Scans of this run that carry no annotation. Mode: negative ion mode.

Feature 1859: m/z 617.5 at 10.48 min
#1 109.0 / 731
#2 124.9 / 771
#3 126.9 / 1305
#4 126.9 / 870
#5 283.3 / 1324
#6 284.3 / 1641
#7 363.2 / 8320
#8 364.2 / 2411
#9 365.2 / 1028
#10 531.4 / 9780
#11 532.4 / 2490
#12 533.4 / 2134
#13 601.4 / 10000
#14 602.5 / 3677
#15 603.5 / 1423
#16 617.5 / 4111

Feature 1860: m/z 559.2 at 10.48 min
#1 124.9 / 5605
#2 126.9 / 10000
#3 227.2 / 1674
#4 501.4 / 1967

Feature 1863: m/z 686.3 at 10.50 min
#1 117.9 / 1097
#2 126.9 / 5693
#3 213.1 / 1097
#4 312.3 / 1410
#5 641.6 / 10000
#6 642.6 / 2793

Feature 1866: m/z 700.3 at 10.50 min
#1 126.9 / 2159
#2 226.8 / 809
#3 312.3 / 5410
#4 313.3 / 1379
#5 456.3 / 1514
#6 476.3 / 914
#7 496.3 / 645
#8 516.3 / 1154
#9 641.6 / 10000
#10 642.6 / 3313

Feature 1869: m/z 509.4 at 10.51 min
#1 363.2 / 10000

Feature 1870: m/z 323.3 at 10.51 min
#1 101.0 / 7051
#2 323.3 / 7949
#3 323.3 / 10000

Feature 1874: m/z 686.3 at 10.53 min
#1 126.9 / 3545
#2 303.2 / 1121
#3 312.3 / 4575
#4 496.3 / 2030
#5 641.5 / 1364
#6 641.6 / 10000
#7 642.6 / 4150

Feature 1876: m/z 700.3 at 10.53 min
#1 126.9 / 692
#2 282.3 / 461
#3 285.0 / 427
#4 301.0 / 577
#5 312.3 / 4958
#6 313.3 / 2100
#7 367.4 / 853
#8 368.4 / 461
#9 456.3 / 565
#10 496.3 / 623
#11 497.3 / 588
#12 516.3 / 888
#13 541.3 / 450
#14 641.6 / 10000
#15 642.5 / 438
#16 642.6 / 3552

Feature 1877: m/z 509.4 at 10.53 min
#1 177.1 / 10000

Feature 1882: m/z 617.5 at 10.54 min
#1 109.0 / 939
#2 126.9 / 843
#3 126.9 / 996
#4 283.3 / 900
#5 284.3 / 1149
#6 363.2 / 6646
#7 364.2 / 2146
#8 531.4 / 7358
#9 532.4 / 2815
#10 533.4 / 2356
#11 601.5 / 10000
#12 602.5 / 4329
#13 603.5 / 1494
#14 617.5 / 4578

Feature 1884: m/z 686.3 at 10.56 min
#1 126.9 / 10000
#2 241.2 / 964
#3 312.3 / 2500
#4 535.4 / 1302
#5 641.6 / 5913
#6 642.6 / 2084

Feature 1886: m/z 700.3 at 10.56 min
#1 126.9 / 1581
#2 285.0 / 823
#3 312.3 / 5815
#4 313.3 / 1342
#5 367.4 / 1487
#6 368.4 / 1075
#7 369.4 / 518
#8 436.3 / 491
#9 456.3 / 544
#10 475.5 / 558
#11 476.3 / 863
#12 516.3 / 491
#13 641.6 / 10000
#14 642.2 / 903
#15 642.6 / 2881

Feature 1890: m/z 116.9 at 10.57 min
#1 100.9 / 5464
#2 116.9 / 10000

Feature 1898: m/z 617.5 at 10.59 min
#1 124.9 / 1047
#2 126.9 / 2030
#3 126.9 / 2222
#4 311.3 / 1196
#5 363.2 / 7241
#6 364.2 / 2607
#7 365.2 / 919
#8 531.4 / 10000
#9 532.4 / 3740
#10 601.5 / 9785
#11 602.5 / 5190
#12 603.4 / 1794
#13 617.5 / 2800

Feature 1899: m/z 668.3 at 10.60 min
#1 116.9 / 10000
#2 126.9 / 4958
#3 201.1 / 1907
#4 255.2 / 1823
#5 457.3 / 2668
#6 534.4 / 1610
#7 560.2 / 2076
#8 620.5 / 1653

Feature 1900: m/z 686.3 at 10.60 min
#1 116.9 / 4875
#2 126.9 / 7642
#3 221.2 / 1149
#4 312.3 / 3572
#5 392.0 / 1180
#6 641.6 / 10000
#7 642.6 / 3074

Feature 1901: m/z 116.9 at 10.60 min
#1 100.9 / 4895
#2 116.9 / 10000

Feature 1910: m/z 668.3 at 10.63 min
#1 116.9 / 9697
#2 117.9 / 7729
#3 126.9 / 10000
#4 255.2 / 6362
#5 365.2 / 6514
#6 533.3 / 9395
#7 620.5 / 8335
#8 668.4 / 6968

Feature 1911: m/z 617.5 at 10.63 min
#1 124.9 / 1013
#2 126.9 / 1860
#3 126.9 / 797
#4 145.0 / 648
#5 283.3 / 1312
#6 363.2 / 10000
#7 364.2 / 4004
#8 365.2 / 648
#9 365.2 / 1295
#10 501.9 / 648
#11 531.4 / 8853
#12 532.4 / 3008
#13 533.4 / 1412
#14 601.5 / 6812
#15 602.4 / 880
#16 602.4 / 3123
#17 603.4 / 831
#18 617.5 / 2590

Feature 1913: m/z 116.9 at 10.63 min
#1 100.9 / 3157
#2 116.9 / 10000

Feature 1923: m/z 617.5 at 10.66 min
#1 124.9 / 807
#2 126.9 / 2881
#3 126.9 / 2239
#4 363.2 / 8184
#5 364.2 / 4458
#6 472.7 / 826
#7 531.3 / 1064
#8 531.4 / 10000
#9 532.4 / 4258
#10 533.4 / 1816
#11 601.5 / 9302
#12 602.5 / 4072
#13 603.4 / 1560
#14 617.5 / 2935

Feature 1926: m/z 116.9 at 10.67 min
#1 100.9 / 4351
#2 116.9 / 10000

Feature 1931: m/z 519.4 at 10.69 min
#1 126.9 / 2793
#2 190.1 / 778
#3 387.3 / 1177
#4 473.4 / 1198
#5 473.4 / 10000
#6 473.4 / 1323
#7 474.4 / 7710
#8 475.4 / 988

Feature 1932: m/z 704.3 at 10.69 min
#1 126.9 / 1151
#2 228.8 / 1829
#3 312.3 / 1770
#4 519.7 / 1298
#5 641.6 / 3982
#6 642.6 / 10000
#7 643.6 / 4927
#8 644.5 / 1239
#9 644.6 / 2449

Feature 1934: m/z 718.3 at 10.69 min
#1 116.9 / 1080
#2 239.2 / 1051
#3 282.3 / 1591
#4 312.3 / 10000
#5 313.3 / 1307
#6 328.3 / 1193

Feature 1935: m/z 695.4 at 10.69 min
#1 126.9 / 7788
#2 218.8 / 2771
#3 365.3 / 1610
#4 367.4 / 2135
#5 582.9 / 1722
#6 695.4 / 10000

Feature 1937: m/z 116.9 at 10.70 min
#1 100.9 / 4905
#2 116.9 / 10000

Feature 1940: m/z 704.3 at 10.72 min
#1 312.3 / 771
#2 641.6 / 2681
#3 642.6 / 10000
#4 643.6 / 2976
#5 644.6 / 2102
#6 645.6 / 735

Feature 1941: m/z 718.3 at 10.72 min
#1 145.0 / 539
#2 282.3 / 553
#3 312.3 / 10000
#4 313.3 / 1830

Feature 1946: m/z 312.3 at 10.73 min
#1 311.3 / 10000

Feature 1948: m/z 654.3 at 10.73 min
#1 113.0 / 10000
#2 119.0 / 2561
#3 126.9 / 2561
#4 163.0 / 5151
#5 312.3 / 3896
#6 564.3 / 1063

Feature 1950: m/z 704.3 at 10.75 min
#1 126.9 / 747
#2 312.3 / 1290
#3 641.6 / 1595
#4 642.6 / 10000
#5 643.6 / 5195
#6 644.6 / 1069
#7 644.6 / 1069

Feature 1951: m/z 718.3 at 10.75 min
#1 312.3 / 10000
#2 313.3 / 1945

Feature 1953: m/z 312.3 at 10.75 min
#1 274.9 / 3513
#2 312.3 / 10000

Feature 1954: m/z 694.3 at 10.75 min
#1 126.9 / 10000
#2 172.9 / 3750
#3 281.2 / 3611
#4 282.3 / 4028

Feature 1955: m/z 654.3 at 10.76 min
#1 113.0 / 2233
#2 116.9 / 669
#3 119.0 / 5352
#4 126.9 / 615
#5 163.0 / 10000
#6 164.0 / 453
#7 221.0 / 593
#8 312.3 / 3948
#9 313.3 / 992

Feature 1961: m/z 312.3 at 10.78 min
#1 221.1 / 7179
#2 264.3 / 5897
#3 265.3 / 3932
#4 274.9 / 4786
#5 312.3 / 10000

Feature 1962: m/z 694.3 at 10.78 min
#1 117.3 / 3267
#2 126.9 / 10000
#3 126.9 / 3933
#4 155.1 / 2600
#5 281.2 / 4333
#6 282.3 / 3333
#7 677.4 / 3999

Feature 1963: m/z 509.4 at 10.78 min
#1 363.2 / 10000
#2 509.3 / 5098

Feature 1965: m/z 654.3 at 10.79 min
#1 119.0 / 5664
#2 126.9 / 790
#3 163.0 / 10000
#4 312.3 / 5425
#5 313.3 / 1075
#6 323.3 / 634
#7 352.3 / 671

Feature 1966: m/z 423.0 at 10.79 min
#1 273.1 / 3333
#2 365.3 / 10000

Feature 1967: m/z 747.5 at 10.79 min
#1 126.9 / 6548
#2 227.2 / 10000
#3 228.2 / 3291
#4 250.1 / 1246
#5 255.2 / 8628
#6 282.3 / 1790
#7 326.3 / 2108
#8 463.3 / 2908
#9 491.3 / 1310
#10 701.5 / 1214
#11 701.5 / 1501
#12 702.5 / 1630

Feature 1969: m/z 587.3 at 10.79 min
#1 113.0 / 9136
#2 114.0 / 2500
#3 255.2 / 2019
#4 255.2 / 1971
#5 255.6 / 1971
#6 283.3 / 2693
#7 533.4 / 10000
#8 534.4 / 2307
#9 535.4 / 1971

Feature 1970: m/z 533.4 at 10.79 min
#1 473.4 / 10000
#2 474.4 / 3931
#3 475.4 / 1034
#4 533.4 / 820
#5 533.4 / 555

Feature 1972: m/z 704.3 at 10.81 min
#1 227.2 / 820
#2 255.2 / 769
#3 256.2 / 1538
#4 312.3 / 8716
#5 313.3 / 2153
#6 349.2 / 872
#7 616.3 / 769
#8 641.6 / 2205
#9 641.6 / 743
#10 642.6 / 10000
#11 643.6 / 6846
#12 644.6 / 743

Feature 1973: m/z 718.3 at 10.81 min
#1 312.3 / 10000
#2 313.3 / 2747

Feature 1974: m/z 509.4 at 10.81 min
#1 255.2 / 4707
#2 509.3 / 10000
#3 509.5 / 4285

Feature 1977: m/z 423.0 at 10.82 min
#1 365.3 / 10000
#2 421.4 / 4651
#3 423.4 / 6743

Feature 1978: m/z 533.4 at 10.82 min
#1 473.4 / 10000
#2 474.4 / 3577
#3 475.4 / 670
#4 533.4 / 1832

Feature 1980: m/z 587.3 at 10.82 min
#1 113.0 / 4185
#2 254.2 / 2283
#3 255.2 / 5654
#4 256.2 / 2935
#5 283.3 / 2988
#6 307.0 / 2010
#7 533.4 / 10000
#8 534.4 / 5596

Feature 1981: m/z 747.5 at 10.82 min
#1 126.9 / 2433
#2 161.0 / 1123
#3 227.2 / 10000
#4 255.2 / 6685
#5 400.2 / 1203
#6 463.3 / 1577
#7 463.3 / 1444
#8 701.5 / 1096
#9 747.5 / 1685

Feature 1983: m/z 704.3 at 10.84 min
#1 227.2 / 1238
#2 303.2 / 906
#3 312.3 / 1148
#4 312.3 / 6406
#5 313.3 / 2206
#6 323.0 / 906
#7 402.9 / 815
#8 409.0 / 1481
#9 409.0 / 604
#10 534.3 / 604
#11 587.4 / 604
#12 635.1 / 755
#13 641.6 / 2598
#14 642.6 / 10000
#15 643.6 / 3203
#16 644.4 / 604
#17 644.6 / 1602
#18 702.6 / 876

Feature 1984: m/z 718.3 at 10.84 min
#1 312.3 / 10000
#2 313.3 / 1443

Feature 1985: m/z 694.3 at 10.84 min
#1 126.9 / 10000
#2 301.2 / 5488
#3 677.4 / 6343
#4 677.5 / 4756

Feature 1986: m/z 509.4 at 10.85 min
#1 509.3 / 10000

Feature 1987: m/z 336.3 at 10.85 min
#1 336.2 / 411
#2 336.3 / 10000

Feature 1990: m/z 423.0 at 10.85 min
#1 365.3 / 10000

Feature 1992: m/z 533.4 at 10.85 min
#1 473.4 / 10000
#2 474.4 / 3564
#3 475.4 / 861
#4 533.4 / 1772

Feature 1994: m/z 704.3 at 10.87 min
#1 227.2 / 1591
#2 228.2 / 1009
#3 255.2 / 795
#4 256.3 / 795
#5 297.9 / 642
#6 300.3 / 765
#7 312.3 / 10000
#8 313.3 / 826
#9 314.3 / 612
#10 406.3 / 917
#11 492.3 / 612
#12 529.5 / 581
#13 641.6 / 1926
#14 642.6 / 6392
#15 642.6 / 673
#16 643.6 / 6055
#17 644.6 / 856
#18 702.5 / 1009

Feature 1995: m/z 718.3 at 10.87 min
#1 312.3 / 10000
#2 313.3 / 1636
#3 314.3 / 424
#4 578.3 / 417

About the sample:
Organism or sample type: Asparagopsis taxiformis
Mass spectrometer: Bruker timsTOF
Study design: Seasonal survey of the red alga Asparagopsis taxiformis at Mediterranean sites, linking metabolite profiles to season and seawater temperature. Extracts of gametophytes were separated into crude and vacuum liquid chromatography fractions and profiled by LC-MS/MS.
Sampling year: 2021
Material: gametophyte thalli
Time: Summer
Run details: site: Bat galim; chromatography: Reversed phase; Phenomenex Kinetex C18 (50 x 2.1mm,1.7um)
Dataset: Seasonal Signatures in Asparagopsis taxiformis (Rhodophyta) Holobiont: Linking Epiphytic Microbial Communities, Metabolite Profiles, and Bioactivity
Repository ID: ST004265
